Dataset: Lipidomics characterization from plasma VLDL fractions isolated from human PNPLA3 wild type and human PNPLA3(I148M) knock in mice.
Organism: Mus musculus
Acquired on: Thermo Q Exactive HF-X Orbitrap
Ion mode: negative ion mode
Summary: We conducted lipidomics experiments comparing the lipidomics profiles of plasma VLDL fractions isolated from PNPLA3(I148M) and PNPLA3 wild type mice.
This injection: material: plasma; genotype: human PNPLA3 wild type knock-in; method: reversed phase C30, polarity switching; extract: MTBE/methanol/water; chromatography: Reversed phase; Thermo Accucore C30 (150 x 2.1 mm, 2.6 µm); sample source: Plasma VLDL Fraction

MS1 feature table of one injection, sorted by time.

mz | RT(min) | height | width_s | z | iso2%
235.9192 | 9.04 | 7.0e4 | 8 | - | -
392.8195 | 9.04 | 5.9e4 | 12 | - | -
384.9487 | 9.04 | 5.9e4 | 10 | - | -
248.8278 | 9.05 | 9.2e4 | 20 | - | -
372.1274 | 9.05 | 6.7e4 | 11 | - | -
602.8540 | 9.05 | 5.7e4 | 6 | - | -
248.9370 | 9.07 | 1.6e5 | 27 | - | -
249.0094 | 9.09 | 1.8e5 | 8 | - | -
378.9323 | 9.09 | 5.8e4 | 12 | - | -
522.9114 | 9.11 | 6.0e4 | 12 | - | -
590.8977 | 9.12 | 8.1e4 | 16 | - | -
243.0604 | 9.12 | 7.4e4 | 31 | - | -
369.8785 | 9.14 | 1.1e5 | 19 | - | -
610.8429 | 9.14 | 8.4e4 | 9 | - | -
640.8102 | 9.14 | 7.3e4 | 19 | - | -
346.8603 | 9.14 | 6.3e4 | 14 | - | -
236.9297 | 9.15 | 1.2e5 | 19 | - | -
208.0726 | 9.17 | 9.3e4 | 31 | - | -
219.0983 | 9.17 | 6.7e4 | 19 | - | -
225.9082 | 9.18 | 6.9e4 | 16 | - | -
735.5825 | 9.18 | 6.8e4 | 34 | - | -
492.8559 | 9.21 | 6.6e4 | 21 | - | -
250.9805 | 9.23 | 9.5e4 | 28 | - | -
602.8536 | 9.23 | 7.4e4 | 6 | - | -
202.9178 | 9.24 | 4.9e4 | 9 | - | -
582.9091 | 9.26 | 7.7e4 | 12 | - | -
212.9648 | 9.26 | 7.0e4 | 39 | - | -
540.9242 | 9.26 | 6.4e4 | 10 | - | -
249.0092 | 9.27 | 1.5e5 | 6 | - | -
244.1139 | 9.27 | 8.6e4 | 62 | - | -
372.1273 | 9.27 | 6.0e4 | 11 | - | -
458.8947 | 9.29 | 6.9e4 | 24 | - | -
219.0983 | 9.30 | 7.6e4 | 4 | - | -
367.1353 | 9.30 | 4.9e4 | 12 | - | -
534.9318 | 9.32 | 1.0e5 | 6 | - | -
248.8267 | 9.32 | 9.0e4 | 18 | - | -
838.9484 | 9.32 | 6.8e4 | 16 | - | -
353.9548 | 9.32 | 5.3e4 | 6 | - | -
384.9485 | 9.33 | 7.3e4 | 12 | - | -
602.8541 | 9.33 | 7.0e4 | 7 | - | -
576.8830 | 9.35 | 6.0e4 | 9 | - | -
249.9634 | 9.36 | 8.9e4 | 7 | - | -
294.9540 | 9.38 | 7.2e4 | 8 | - | -
550.9449 | 9.39 | 8.5e4 | 49 | - | -
369.8785 | 9.39 | 7.6e4 | 9 | - | -
210.8836 | 9.40 | 6.7e4 | 4 | - | -
456.8977 | 9.40 | 6.4e4 | 12 | - | -
249.1189 | 9.45 | 8.8e4 | 44 | - | -
301.5265 | 9.46 | 6.4e4 | 31 | - | -
353.9549 | 9.48 | 6.1e4 | 5 | - | -
237.0757 | 9.49 | 6.6e4 | 8 | - | -
582.8821 | 9.51 | 7.2e4 | 19 | - | -
357.1145 | 9.51 | 5.9e4 | 4 | - | -
384.9485 | 9.52 | 8.1e4 | 8 | - | -
294.9542 | 9.54 | 5.2e4 | 5 | - | -
393.9433 | 9.55 | 6.5e4 | 10 | - | -
346.9973 | 9.55 | 5.7e4 | 8 | - | -
688.9574 | 9.55 | 5.2e4 | 4 | - | -
285.9092 | 9.57 | 6.9e4 | 23 | - | -
424.8889 | 9.60 | 1.1e5 | 22 | - | -
466.9447 | 9.60 | 6.4e4 | 26 | - | -
640.8102 | 9.61 | 8.4e4 | 19 | - | -
770.9602 | 9.63 | 5.8e4 | 5 | - | -
349.8735 | 9.66 | 6.1e4 | 10 | - | -
658.8186 | 9.66 | 5.1e4 | 5 | - | -
244.1139 | 9.67 | 9.2e4 | 26 | - | -
372.1276 | 9.67 | 8.0e4 | 10 | - | -
343.1241 | 9.67 | 7.2e4 | 31 | - | -
248.8263 | 9.70 | 7.8e4 | 5 | - | -
362.9415 | 9.71 | 5.6e4 | 10 | - | -
346.8600 | 9.73 | 7.5e4 | 30 | - | -
219.0984 | 9.73 | 7.1e4 | 14 | - | -
247.7945 | 9.74 | 1.0e5 | 22 | - | -
250.1606 | 9.74 | 1.0e5 | 29 | - | -
582.9089 | 9.74 | 9.0e4 | 13 | - | -
472.9360 | 9.76 | 7.2e4 | 17 | - | -
304.9143 | 9.76 | 6.5e4 | 8 | - | -
287.0695 | 9.76 | 5.5e4 | 8 | - | -
248.9369 | 9.77 | 1.7e5 | 13 | - | -
838.9488 | 9.77 | 7.7e4 | 15 | - | -
536.8636 | 9.77 | 7.3e4 | 4 | - | -
294.9539 | 9.77 | 6.3e4 | 4 | - | -
458.8942 | 9.77 | 6.1e4 | 16 | - | -
505.9033 | 9.79 | 5.3e4 | 7 | - | -
299.0982 | 9.79 | 5.3e4 | 8 | - | -
242.1765 | 9.80 | 9.8e4 | 127 | - | -
624.8596 | 9.80 | 9.2e4 | 42 | - | -
253.1450 | 9.80 | 7.2e4 | 14 | - | -
224.9612 | 9.85 | 1.4e5 | 13 | - | -
656.8231 | 9.85 | 9.5e4 | 27 | - | -
250.9807 | 9.89 | 1.0e5 | 11 | - | -
362.8761 | 9.89 | 7.8e4 | 13 | - | -
500.9065 | 9.92 | 6.7e4 | 19 | - | -
301.5249 | 9.92 | 6.1e4 | 5 | - | -
424.8886 | 9.94 | 1.0e5 | 14 | - | -
349.8740 | 9.94 | 7.5e4 | 8 | - | -
838.9484 | 9.95 | 1.0e5 | 6 | - | -
249.1182 | 9.95 | 8.1e4 | 40 | - | -
330.1119 | 9.95 | 7.6e4 | 5 | - | -
231.0484 | 9.95 | 5.8e4 | 7 | - | -
210.8838 | 9.97 | 1.3e5 | 29 | - | -
325.1845 | 9.97 | 1.1e5 | 41 | - | -
484.9553 | 10.01 | 6.6e4 | 11 | - | -
384.9485 | 10.02 | 5.9e4 | 36 | - | -
224.9597 | 10.04 | 1.4e5 | 8 | - | -
262.9896 | 10.04 | 8.6e4 | 50 | - | -
219.0985 | 10.04 | 5.8e4 | 12 | - | -
212.8817 | 10.05 | 1.4e5 | 39 | - | -
424.8888 | 10.05 | 1.1e5 | 5 | - | -
250.1608 | 10.05 | 1.0e5 | 36 | - | -
201.0989 | 10.05 | 8.4e4 | 69 | - | -
658.8196 | 10.05 | 6.2e4 | 15 | - | -
640.8102 | 10.07 | 6.4e4 | 27 | - | -
452.9231 | 10.08 | 1.0e5 | 14 | - | -
304.9144 | 10.08 | 8.3e4 | 8 | - | -
353.9548 | 10.08 | 7.2e4 | 12 | - | -
540.8574 | 10.08 | 6.8e4 | 17 | - | -
688.9583 | 10.08 | 6.7e4 | 16 | - | -
378.9325 | 10.08 | 5.6e4 | 16 | - | -
536.8639 | 10.11 | 7.8e4 | 17 | - | -
299.0982 | 10.11 | 5.9e4 | 8 | - | -
230.0415 | 10.13 | 6.5e4 | 25 | - | -
814.6021 | 10.13 | 6.1e4 | 12 | - | -
602.8529 | 10.14 | 7.3e4 | 20 | - | -
769.5724 | 10.17 | 1.2e5 | 42 | - | -
249.9638 | 10.17 | 9.7e4 | 8 | - | -
652.8287 | 10.17 | 7.8e4 | 19 | - | -
735.5824 | 10.17 | 6.3e4 | 8 | - | -
610.8421 | 10.20 | 9.3e4 | 22 | - | -
838.9490 | 10.20 | 9.2e4 | 24 | - | -
244.1139 | 10.20 | 7.5e4 | 19 | - | -
508.8932 | 10.23 | 5.6e4 | 6 | - | -
346.8610 | 10.25 | 6.7e4 | 10 | - | -
562.8742 | 10.27 | 1.9e5 | 9 | - | -
247.7943 | 10.27 | 8.9e4 | 50 | - | -
262.9896 | 10.27 | 7.1e4 | 16 | - | -
472.9358 | 10.27 | 5.8e4 | 20 | - | -
362.9416 | 10.27 | 5.2e4 | 14 | - | -
484.9549 | 10.29 | 9.9e4 | 42 | - | -
325.1842 | 10.29 | 8.0e4 | 9 | - | -
424.8887 | 10.29 | 6.8e4 | 9 | - | -
280.0899 | 10.29 | 5.5e4 | 4 | - | -
702.5880 | 10.30 | 1.5e5 | 37 | - | -
343.1242 | 10.30 | 6.3e4 | 12 | - | -
287.0692 | 10.30 | 5.9e4 | 10 | - | -
372.1275 | 10.30 | 5.3e4 | 8 | - | -
688.9573 | 10.32 | 7.6e4 | 5 | - | -
550.9450 | 10.39 | 8.9e4 | 34 | - | -
249.9634 | 10.39 | 7.4e4 | 4 | - | -
500.9061 | 10.39 | 5.8e4 | 15 | - | -
403.0932 | 10.39 | 5.0e4 | 8 | - | -
514.9217 | 10.41 | 6.5e4 | 9 | - | -
456.8979 | 10.42 | 7.6e4 | 14 | - | -
582.8830 | 10.42 | 7.3e4 | 10 | - | -
237.0756 | 10.42 | 6.0e4 | 17 | - | -
330.1118 | 10.44 | 7.7e4 | 8 | - | -
224.9582 | 10.45 | 1.1e5 | 5 | - | -
248.9372 | 10.47 | 1.4e5 | 16 | - | -
248.8304 | 10.47 | 1.1e5 | 57 | - | -
212.8818 | 10.47 | 9.4e4 | 17 | - | -
362.8759 | 10.48 | 8.6e4 | 8 | - | -
582.9094 | 10.48 | 6.8e4 | 7 | - | -
224.9616 | 10.50 | 1.3e5 | 52 | - | -
845.5884 | 10.50 | 1.0e5 | 8 | - | -
267.0680 | 10.50 | 8.4e4 | 22 | - | -
640.8096 | 10.50 | 6.8e4 | 5 | - | -
209.1542 | 10.50 | 6.3e4 | 12 | - | -
466.9445 | 10.51 | 6.7e4 | 17 | - | -
249.2144 | 10.53 | 7.7e4 | 17 | - | -
236.9296 | 10.57 | 1.1e5 | 14 | - | -
500.9068 | 10.57 | 7.2e4 | 14 | - | -
346.8843 | 10.57 | 5.7e4 | 9 | - | -
540.8579 | 10.58 | 7.7e4 | 30 | - | -
357.0645 | 10.58 | 7.0e4 | 12 | - | -
656.8226 | 10.60 | 1.4e5 | 4 | - | -
745.5524 | 10.60 | 8.7e4 | 7 | - | -
212.9649 | 10.60 | 6.1e4 | 6 | - | -
652.8288 | 10.61 | 8.6e4 | 10 | - | -
658.8204 | 10.61 | 7.6e4 | 9 | - | -
384.9485 | 10.61 | 7.4e4 | 29 | - | -
362.8762 | 10.61 | 6.8e4 | 8 | - | -
458.8951 | 10.61 | 6.7e4 | 12 | - | -
278.1111 | 10.61 | 6.1e4 | 7 | - | -
346.9974 | 10.63 | 8.4e4 | 26 | - | -
552.9428 | 10.63 | 5.8e4 | 22 | - | -
245.9890 | 10.63 | 5.5e4 | 9 | - | -
439.4161 | 10.63 | 5.4e4 | 4 | - | -
311.1691 | 10.64 | 8.0e4 | 43 | - | -
466.9446 | 10.64 | 6.3e4 | 10 | - | -
376.0678 | 10.64 | 5.0e4 | 13 | - | -
224.9579 | 10.66 | 1.3e5 | 4 | - | -
250.9806 | 10.66 | 9.4e4 | 27 | - | -
249.1196 | 10.66 | 9.4e4 | 5 | - | -
236.9299 | 10.66 | 9.2e4 | 6 | - | -
280.0899 | 10.66 | 7.5e4 | 12 | - | -
262.9896 | 10.66 | 7.4e4 | 14 | - | -
367.1355 | 10.67 | 7.4e4 | 15 | - | -
301.5261 | 10.67 | 7.3e4 | 35 | - | -
249.1178 | 10.69 | 9.7e4 | 35 | - | -
353.9549 | 10.69 | 9.4e4 | 28 | - | -
